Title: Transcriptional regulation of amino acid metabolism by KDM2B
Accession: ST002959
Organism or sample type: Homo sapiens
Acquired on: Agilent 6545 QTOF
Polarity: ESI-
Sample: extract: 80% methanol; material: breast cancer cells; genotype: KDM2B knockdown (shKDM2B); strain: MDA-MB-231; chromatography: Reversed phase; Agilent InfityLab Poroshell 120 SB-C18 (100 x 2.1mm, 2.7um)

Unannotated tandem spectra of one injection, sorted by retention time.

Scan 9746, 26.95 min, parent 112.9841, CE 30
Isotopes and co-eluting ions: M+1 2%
  mass=68.9942, height=999
  mass=112.9837, height=53
  mass=71.8610, height=21

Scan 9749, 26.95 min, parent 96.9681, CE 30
  mass=78.9574, height=999
  mass=79.9556, height=133
  mass=71.2398, height=43

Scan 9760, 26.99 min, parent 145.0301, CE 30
  mass=145.0302, height=999
  mass=101.0036, height=275
  mass=87.0244, height=266
  mass=78.1124, height=79

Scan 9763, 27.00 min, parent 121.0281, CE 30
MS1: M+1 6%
  mass=121.0281, height=999
  mass=71.4164, height=87
  mass=78.3283, height=47
  mass=58.9931, height=45
  mass=65.6956, height=45

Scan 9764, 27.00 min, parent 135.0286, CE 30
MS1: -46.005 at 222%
  mass=135.0295, height=999
  mass=110.1373, height=641
  mass=87.0075, height=617
  mass=99.9992, height=555

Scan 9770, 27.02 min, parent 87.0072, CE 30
  mass=87.0075, height=999
  mass=60.9297, height=294
  mass=80.7350, height=273
  mass=54.3767, height=260
  mass=72.9396, height=256
  mass=82.5513, height=245

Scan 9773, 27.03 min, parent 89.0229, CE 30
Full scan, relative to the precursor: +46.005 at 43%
  mass=89.0233, height=999
  mass=59.0120, height=76
  mass=60.9915, height=58
  mass=72.9916, height=56
  mass=83.8732, height=49

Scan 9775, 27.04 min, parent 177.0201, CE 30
  mass=101.0035, height=999
  mass=146.0257, height=295
  mass=175.0036, height=201
  mass=133.0307, height=179
  mass=100.0077, height=145
  mass=177.0193, height=93
  mass=141.8668, height=87
  mass=131.0149, height=79
  mass=78.9574, height=46
  mass=174.0090, height=32

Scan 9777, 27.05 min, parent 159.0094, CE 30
  mass=159.0102, height=999
  mass=101.0036, height=156
  mass=100.0079, height=62
  mass=130.9827, height=49
  mass=114.9874, height=18
  mass=71.9518, height=16
  mass=116.0022, height=11
  mass=102.9868, height=11
  mass=57.0333, height=8

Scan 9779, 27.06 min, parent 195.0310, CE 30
  mass=160.8403, height=999
  mass=89.0035, height=44
  mass=130.9908, height=44
  mass=92.9273, height=43
  mass=116.9993, height=27
  mass=61.0087, height=23
  mass=193.0153, height=21
  mass=190.9990, height=20

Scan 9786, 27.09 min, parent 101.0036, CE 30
  mass=101.0035, height=999
  mass=72.1781, height=122
  mass=74.7567, height=82
  mass=59.1853, height=75
  mass=63.6661, height=75
  mass=57.8079, height=70

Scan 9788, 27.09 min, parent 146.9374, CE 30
  mass=71.2267, height=999
  mass=102.9472, height=567
  mass=87.9238, height=442
  mass=126.8960, height=402
  mass=107.3265, height=370
  mass=52.2204, height=345
  mass=97.5469, height=342

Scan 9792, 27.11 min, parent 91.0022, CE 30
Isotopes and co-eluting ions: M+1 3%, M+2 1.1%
  mass=72.5113, height=999
  mass=71.8182, height=711
  mass=80.4639, height=655
  mass=54.2840, height=628

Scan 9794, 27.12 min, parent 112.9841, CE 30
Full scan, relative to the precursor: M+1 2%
  mass=68.9942, height=999
  mass=112.9847, height=63
  mass=71.8587, height=21

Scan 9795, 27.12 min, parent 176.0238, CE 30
  mass=101.0036, height=999
  mass=146.0258, height=650
  mass=146.9593, height=367
  mass=100.0077, height=274
  mass=133.0294, height=100
  mass=145.0282, height=92
  mass=131.0139, height=85
  mass=72.9916, height=67
  mass=174.0090, height=61
  mass=132.0338, height=43

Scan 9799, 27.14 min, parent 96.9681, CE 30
  mass=78.9574, height=999
  mass=79.9556, height=115
  mass=71.3266, height=32

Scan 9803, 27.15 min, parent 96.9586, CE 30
  mass=96.9584, height=999
  mass=78.9574, height=397
  mass=79.9557, height=48
  mass=78.0771, height=9

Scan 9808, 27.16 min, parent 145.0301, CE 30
  mass=145.0300, height=999
  mass=101.0036, height=277
  mass=87.0244, height=191
  mass=113.1194, height=70
  mass=123.9741, height=65
  mass=79.9644, height=64
  mass=54.0843, height=63

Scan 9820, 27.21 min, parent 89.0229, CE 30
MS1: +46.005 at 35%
  mass=89.0232, height=999
  mass=60.9915, height=142
  mass=72.9916, height=94
  mass=59.0125, height=68

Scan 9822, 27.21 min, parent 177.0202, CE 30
  mass=101.0036, height=999
  mass=146.0258, height=316
  mass=175.0039, height=175
  mass=133.0295, height=144
  mass=100.0069, height=110
  mass=141.8671, height=97
  mass=177.0197, height=85
  mass=131.0134, height=58
  mass=78.9574, height=54
  mass=174.0090, height=34

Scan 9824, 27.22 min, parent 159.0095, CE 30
  mass=159.0102, height=999
  mass=101.0036, height=206
  mass=100.0079, height=58
  mass=130.9828, height=46
  mass=141.8672, height=16
  mass=71.9535, height=13
  mass=114.9874, height=12
  mass=131.9834, height=11
  mass=86.9936, height=9

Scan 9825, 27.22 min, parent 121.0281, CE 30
  mass=121.0281, height=999
  mass=111.9025, height=47
  mass=72.9390, height=46
  mass=55.8984, height=36

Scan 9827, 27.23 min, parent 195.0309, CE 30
  mass=160.8403, height=999
  mass=89.0034, height=53
  mass=130.9906, height=45
  mass=92.9275, height=39
  mass=158.8449, height=30
  mass=61.0087, height=20

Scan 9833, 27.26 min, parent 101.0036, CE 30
  mass=101.0035, height=999
  mass=98.0966, height=83
  mass=93.1122, height=77
  mass=74.9902, height=76

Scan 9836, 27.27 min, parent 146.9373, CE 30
  mass=71.2279, height=999
  mass=102.9472, height=984
  mass=87.9238, height=935
  mass=98.7868, height=543
  mass=132.6171, height=511
  mass=53.0329, height=508
  mass=57.6365, height=456

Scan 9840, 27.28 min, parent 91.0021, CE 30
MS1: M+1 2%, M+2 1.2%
  mass=67.0293, height=999
  mass=61.5021, height=969
  mass=68.2149, height=930
  mass=53.6541, height=907
  mass=57.0459, height=789

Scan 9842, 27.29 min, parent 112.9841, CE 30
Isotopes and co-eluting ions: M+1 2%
  mass=68.9943, height=999
  mass=112.9848, height=57

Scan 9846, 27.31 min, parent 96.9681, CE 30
  mass=78.9574, height=999
  mass=79.9557, height=127

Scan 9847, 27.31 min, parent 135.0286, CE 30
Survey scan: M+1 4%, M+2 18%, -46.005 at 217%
  mass=75.0074, height=999
  mass=82.8517, height=543
  mass=53.4319, height=529
  mass=62.6742, height=522
  mass=58.4943, height=493
  mass=94.9736, height=484

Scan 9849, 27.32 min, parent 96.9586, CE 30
  mass=96.9584, height=999
  mass=78.9574, height=392
  mass=79.9558, height=45
  mass=71.3260, height=21

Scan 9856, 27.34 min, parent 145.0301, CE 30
  mass=145.0301, height=999
  mass=87.0244, height=304
  mass=101.0036, height=253
  mass=104.0286, height=76

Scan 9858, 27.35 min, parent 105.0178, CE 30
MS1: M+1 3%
  mass=105.0179, height=999
  mass=72.9917, height=574
  mass=75.0075, height=144
  mass=59.0125, height=143

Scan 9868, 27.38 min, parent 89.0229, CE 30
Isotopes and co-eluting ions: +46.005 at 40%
  mass=89.0225, height=999
  mass=60.9915, height=91
  mass=53.9833, height=45

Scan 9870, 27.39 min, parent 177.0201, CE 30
  mass=101.0035, height=999
  mass=146.0256, height=350
  mass=175.0039, height=185
  mass=133.0307, height=173
  mass=100.0076, height=139
  mass=141.8669, height=96
  mass=177.0189, height=84
  mass=131.0147, height=69
  mass=78.9574, height=50
  mass=174.0090, height=36

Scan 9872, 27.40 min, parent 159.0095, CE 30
  mass=159.0102, height=999
  mass=101.0036, height=156
  mass=130.9825, height=53
  mass=100.0079, height=52
  mass=115.0202, height=15
  mass=141.8672, height=13
  mass=102.9868, height=12
  mass=71.9535, height=10
  mass=116.0022, height=10
  mass=87.9238, height=9

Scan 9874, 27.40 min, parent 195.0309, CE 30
  mass=160.8403, height=999
  mass=89.0034, height=64
  mass=130.9909, height=40
  mass=116.9993, height=35
  mass=92.9275, height=29
  mass=193.0153, height=25
  mass=195.0301, height=21
  mass=158.8468, height=21
  mass=61.0087, height=20

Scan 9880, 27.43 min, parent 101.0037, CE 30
  mass=101.0036, height=999
  mass=56.1390, height=82
  mass=55.2676, height=70
  mass=64.4657, height=65

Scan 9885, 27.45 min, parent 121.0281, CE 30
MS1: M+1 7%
  mass=121.0281, height=999
  mass=51.0067, height=60
  mass=83.0609, height=53
  mass=95.9663, height=53

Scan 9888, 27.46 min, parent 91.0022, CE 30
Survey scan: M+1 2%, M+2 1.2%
  mass=72.5131, height=999
  mass=53.0876, height=803
  mass=64.8127, height=716
  mass=51.6992, height=703
  mass=77.9353, height=702
  mass=75.7942, height=692
  mass=66.5005, height=689

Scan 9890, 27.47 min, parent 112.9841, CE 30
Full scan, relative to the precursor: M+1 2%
  mass=68.9942, height=999
  mass=112.9837, height=56
  mass=71.8598, height=23

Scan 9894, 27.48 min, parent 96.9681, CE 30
  mass=78.9574, height=999
  mass=79.9559, height=97

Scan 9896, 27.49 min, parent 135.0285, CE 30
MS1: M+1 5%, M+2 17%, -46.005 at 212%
  mass=75.0074, height=999
  mass=85.9125, height=630
  mass=52.9236, height=591

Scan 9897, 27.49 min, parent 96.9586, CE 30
  mass=96.9584, height=999
  mass=78.9574, height=377
  mass=79.9557, height=42
  mass=72.9384, height=9

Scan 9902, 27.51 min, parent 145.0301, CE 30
  mass=145.0301, height=999
  mass=87.0244, height=270
  mass=101.0036, height=256
  mass=108.8528, height=62

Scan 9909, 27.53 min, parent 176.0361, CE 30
  mass=101.0035, height=999
  mass=146.0258, height=594
  mass=100.0075, height=237
  mass=133.0305, height=114
  mass=146.9610, height=105
  mass=176.0336, height=77
  mass=145.0302, height=61
  mass=131.0146, height=60
  mass=78.9574, height=45
  mass=174.0069, height=44

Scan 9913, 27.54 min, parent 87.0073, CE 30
  mass=87.0075, height=999
  mass=71.6661, height=406
  mass=83.8637, height=205
  mass=83.4226, height=202

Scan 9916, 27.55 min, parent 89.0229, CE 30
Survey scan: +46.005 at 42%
  mass=89.0233, height=999
  mass=60.9915, height=120
  mass=72.9916, height=74
  mass=84.2020, height=71
  mass=53.4875, height=53
  mass=50.8396, height=51

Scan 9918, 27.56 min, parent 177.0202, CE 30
  mass=101.0035, height=999
  mass=146.0256, height=312
  mass=175.0036, height=157
  mass=100.0076, height=141
  mass=133.0307, height=130
  mass=177.0191, height=94
  mass=141.8672, height=84
  mass=131.0151, height=46
  mass=78.9574, height=44
  mass=132.0338, height=33

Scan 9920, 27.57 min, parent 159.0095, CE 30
  mass=159.0102, height=999
  mass=101.0035, height=181
  mass=100.0070, height=76
  mass=130.9827, height=55
  mass=115.0190, height=19
  mass=71.9512, height=17
  mass=97.0644, height=12
  mass=141.8672, height=11
  mass=103.9431, height=9

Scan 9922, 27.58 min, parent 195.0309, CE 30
  mass=160.8403, height=999
  mass=92.9275, height=56
  mass=89.0033, height=45
  mass=130.9910, height=42
  mass=75.0074, height=27
  mass=116.9993, height=21
  mass=158.8468, height=21

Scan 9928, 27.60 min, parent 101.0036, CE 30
  mass=101.0035, height=999
  mass=72.1763, height=106
  mass=95.4326, height=85
  mass=63.1498, height=84
  mass=96.5108, height=78
  mass=90.1858, height=76
  mass=56.9618, height=74
  mass=94.3568, height=68

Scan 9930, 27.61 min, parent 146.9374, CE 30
  mass=71.2262, height=999
  mass=102.9472, height=896
  mass=87.9238, height=402
  mass=65.6876, height=385

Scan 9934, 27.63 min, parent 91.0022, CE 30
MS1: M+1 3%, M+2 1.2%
  mass=71.2182, height=999
  mass=87.6499, height=471
  mass=54.5200, height=407

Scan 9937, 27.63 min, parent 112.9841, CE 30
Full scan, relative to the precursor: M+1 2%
  mass=68.9943, height=999
  mass=112.9837, height=51
  mass=71.8604, height=21

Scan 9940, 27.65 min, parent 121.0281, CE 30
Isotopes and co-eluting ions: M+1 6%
  mass=121.0280, height=999
  mass=72.9390, height=47
  mass=75.9177, height=44
  mass=74.6568, height=44
  mass=77.7743, height=42

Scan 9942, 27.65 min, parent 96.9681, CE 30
  mass=78.9574, height=999
  mass=79.9555, height=112
  mass=94.8832, height=21

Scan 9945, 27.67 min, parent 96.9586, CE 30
  mass=96.9584, height=999
  mass=78.9574, height=396
  mass=79.9558, height=46
  mass=71.4158, height=15

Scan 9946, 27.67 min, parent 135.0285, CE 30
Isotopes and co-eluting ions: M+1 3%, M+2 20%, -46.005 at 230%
  mass=135.0280, height=999
  mass=87.0075, height=601
  mass=75.0074, height=497
  mass=107.9802, height=405

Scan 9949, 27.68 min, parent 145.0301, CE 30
  mass=145.0299, height=999
  mass=87.0244, height=263
  mass=101.0036, height=236
  mass=71.3260, height=108
  mass=106.1799, height=77
  mass=85.3892, height=63
  mass=131.3914, height=59

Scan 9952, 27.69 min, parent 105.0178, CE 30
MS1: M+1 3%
  mass=105.0179, height=999
  mass=72.9916, height=539
  mass=59.0125, height=178
  mass=75.0073, height=167
